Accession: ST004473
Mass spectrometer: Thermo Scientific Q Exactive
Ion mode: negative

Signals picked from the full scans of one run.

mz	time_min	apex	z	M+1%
284.268	9.06	1.8e5	-	-
253.217	9.06	1.5e5	-	-
126.020	9.06	8.4e4	-	-
297.243	9.06	6.7e4	-	-
200.174	9.06	6.1e4	-	-
282.252	9.06	6.0e4	-	-
219.007	9.06	5.3e4	-	-
91.921	9.06	4.7e4	-	-
213.150	9.06	4.6e4	-	-
121.072	9.06	4.5e4	-	-
188.046	9.08	3.0e5	-	-
103.040	9.08	2.7e5	-	-
228.064	9.08	2.2e5	-	-
317.148	9.08	2.1e5	1	14
357.109	9.08	2.1e5	-	-
144.030	9.08	1.7e5	-	-
268.122	9.08	1.5e5	-	-
199.055	9.08	9.9e4	-	-
269.212	9.08	9.7e4	-	-
269.249	9.08	9.5e4	-	-
213.186	9.08	8.2e4	-	-
339.200	9.08	7.1e4	-	-
295.166	9.08	6.7e4	-	-
413.103	9.08	6.6e4	-	-
228.038	9.08	4.7e4	-	-
112.052	9.11	4.5e5	-	-
272.099	9.11	3.5e5	1	20
246.066	9.11	3.1e5	-	-
215.065	9.11	2.0e5	-	-
317.102	9.11	1.9e5	1	13
323.156	9.11	1.5e5	-	-
359.150	9.11	1.5e5	-	-
246.028	9.11	1.4e5	-	-
411.107	9.11	1.4e5	-	-
317.139	9.11	1.2e5	-	-
343.172	9.11	1.1e5	-	-
365.167	9.11	8.2e4	-	-
89.926	9.11	6.9e4	-	-
118.969	9.11	6.5e4	-	-
399.143	9.11	6.1e4	-	-
354.102	9.11	6.1e4	-	-
193.096	9.11	5.8e4	-	-
421.226	9.11	5.3e4	-	-
204.055	9.13	1.8e5	-	-
448.196	9.13	1.7e5	-	-
389.128	9.13	1.1e5	-	-
299.138	9.13	1.0e5	-	-
450.192	9.13	7.9e4	-	-
161.036	9.13	7.0e4	-	-
125.097	9.13	6.7e4	-	-
115.921	9.13	6.1e4	-	-
436.240	9.13	5.7e4	-	-
136.016	9.13	5.5e4	-	-
165.041	9.13	5.0e4	-	-
214.070	9.15	3.1e5	-	-
113.061	9.15	2.2e5	-	-
294.094	9.15	1.1e5	-	-
190.043	9.15	1.0e5	-	-
151.061	9.15	9.4e4	-	-
138.987	9.15	9.4e4	-	-
307.047	9.15	8.8e4	-	-
147.946	9.15	5.6e4	-	-
381.116	9.15	5.5e4	-	-
131.138	9.18	4.1e5	-	-
131.042	9.18	3.6e5	-	-
213.094	9.18	3.4e5	1	9
276.044	9.18	1.6e5	-	-
119.947	9.18	1.5e5	-	-
293.176	9.18	1.2e5	-	-
120.016	9.18	1.1e5	-	-
325.184	9.18	1.1e5	-	-
150.002	9.18	1.0e5	-	-
274.097	9.18	6.8e4	-	-
141.092	9.18	6.6e4	-	-
250.112	9.18	6.4e4	-	-
418.326	9.18	5.7e4	-	-
248.057	9.18	5.2e4	-	-
370.080	9.18	5.2e4	-	-
248.023	9.18	4.8e4	-	-
212.189	9.18	4.1e4	-	-
130.066	9.20	2.6e5	-	-
252.083	9.20	2.2e5	-	-
122.022	9.20	1.1e5	-	-
265.148	9.20	9.4e4	-	-
131.071	9.20	8.6e4	-	-
318.055	9.20	8.3e4	-	-
310.042	9.20	6.2e4	-	-
334.086	9.20	5.8e4	-	-
309.048	9.20	5.5e4	-	-
129.050	9.20	5.2e4	-	-
358.113	9.20	4.4e4	-	-
140.964	9.22	1.3e5	-	-
243.062	9.22	5.0e4	-	-
96.009	9.22	4.4e4	-	-
171.083	9.22	4.1e4	-	-
227.075	9.22	3.9e4	-	-
198.075	9.22	3.8e4	-	-
332.145	9.25	3.5e5	-	-
130.065	9.25	1.9e5	-	-
130.114	9.25	7.1e4	-	-
199.134	9.25	4.5e4	-	-
167.071	9.25	4.3e4	-	-
221.093	9.27	8.9e4	-	-
101.981	9.27	5.1e4	-	-
134.024	9.27	4.9e4	-	-
213.015	9.27	4.1e4	-	-
80.917	9.27	3.9e4	-	-
222.937	9.29	4.9e4	-	-
165.019	9.32	6.9e4	-	-
71.013	9.32	6.2e4	-	-
112.052	9.34	3.7e5	-	-
87.020	9.34	6.1e4	-	-
286.974	9.34	5.8e4	-	-
183.005	9.36	8.6e4	-	-
94.005	9.36	8.1e4	-	-
176.984	9.36	7.9e4	-	-
156.005	9.36	4.2e4	-	-
157.050	9.39	4.1e4	-	-
310.935	9.39	4.0e4	-	-
157.098	9.41	2.1e5	-	-
204.913	9.41	4.8e4	-	-
156.965	9.41	4.3e4	-	-
228.932	9.43	1.5e5	-	-
141.092	9.43	5.2e4	-	-
181.009	9.46	3.4e5	-	-
134.895	9.46	2.8e5	-	-
162.960	9.46	2.3e5	-	-
188.939	9.46	1.3e5	-	-
123.989	9.46	8.5e4	-	-
256.996	9.46	5.3e4	-	-
246.898	9.46	5.2e4	-	-
94.951	9.46	4.3e4	-	-
286.891	9.46	3.8e4	-	-
204.971	9.48	2.2e5	-	-
270.942	9.48	9.8e4	-	-
240.964	9.48	4.9e4	-	-
116.972	9.51	1.6e5	-	-
180.926	9.51	8.1e4	-	-
142.996	9.51	5.4e4	-	-
158.939	9.51	5.2e4	-	-
180.067	9.51	3.9e4	-	-
182.988	9.51	3.8e4	-	-
129.039	9.53	1.1e5	-	-
235.072	9.53	8.0e4	-	-
130.105	9.55	2.2e5	1	16
130.065	9.55	1.7e5	-	-
135.971	9.55	1.3e5	-	-
219.077	9.55	1.2e5	-	-
138.987	9.55	9.1e4	-	-
279.233	9.55	7.3e4	-	-
318.055	9.58	1.0e5	-	-
176.984	9.58	7.6e4	-	-
131.035	9.58	6.8e4	-	-
115.921	9.58	5.9e4	-	-
129.992	9.58	5.7e4	-	-
174.056	9.58	5.5e4	-	-
342.016	9.58	5.5e4	-	-
234.981	9.58	5.4e4	-	-
131.042	9.60	2.5e5	-	-
268.122	9.60	1.7e5	-	-
294.094	9.60	1.1e5	-	-
134.973	9.60	5.7e4	-	-
121.072	9.60	4.7e4	-	-
214.070	9.62	2.9e5	-	-
252.083	9.62	2.2e5	-	-
204.055	9.62	1.5e5	-	-
246.028	9.62	1.5e5	-	-
343.172	9.62	1.5e5	-	-
136.863	9.62	1.4e5	-	-
323.157	9.62	1.1e5	-	-
297.243	9.62	7.8e4	-	-
299.138	9.62	7.1e4	-	-
147.946	9.62	6.8e4	-	-
250.112	9.62	5.6e4	-	-
126.056	9.62	5.2e4	-	-
294.011	9.62	4.9e4	-	-
188.046	9.65	2.6e5	-	-
134.866	9.65	1.8e5	-	-
125.899	9.65	1.8e5	-	-
317.102	9.65	1.8e5	1	13
228.064	9.65	1.7e5	-	-
119.947	9.65	1.6e5	-	-
359.150	9.65	1.6e5	-	-
92.928	9.65	1.6e5	-	-
265.075	9.65	1.5e5	-	-
94.925	9.65	1.4e5	-	-
317.139	9.65	1.2e5	-	-
417.322	9.65	1.2e5	-	-
448.196	9.65	1.2e5	-	-
248.024	9.65	8.6e4	-	-
155.071	9.65	7.0e4	-	-
421.226	9.65	6.6e4	-	-
248.057	9.65	6.1e4	-	-
365.167	9.65	6.0e4	-	-
89.926	9.65	5.9e4	-	-
297.153	9.65	5.9e4	-	-
399.143	9.65	5.4e4	-	-
127.041	9.65	4.8e4	-	-
381.116	9.65	4.8e4	-	-
145.087	9.65	4.7e4	-	-
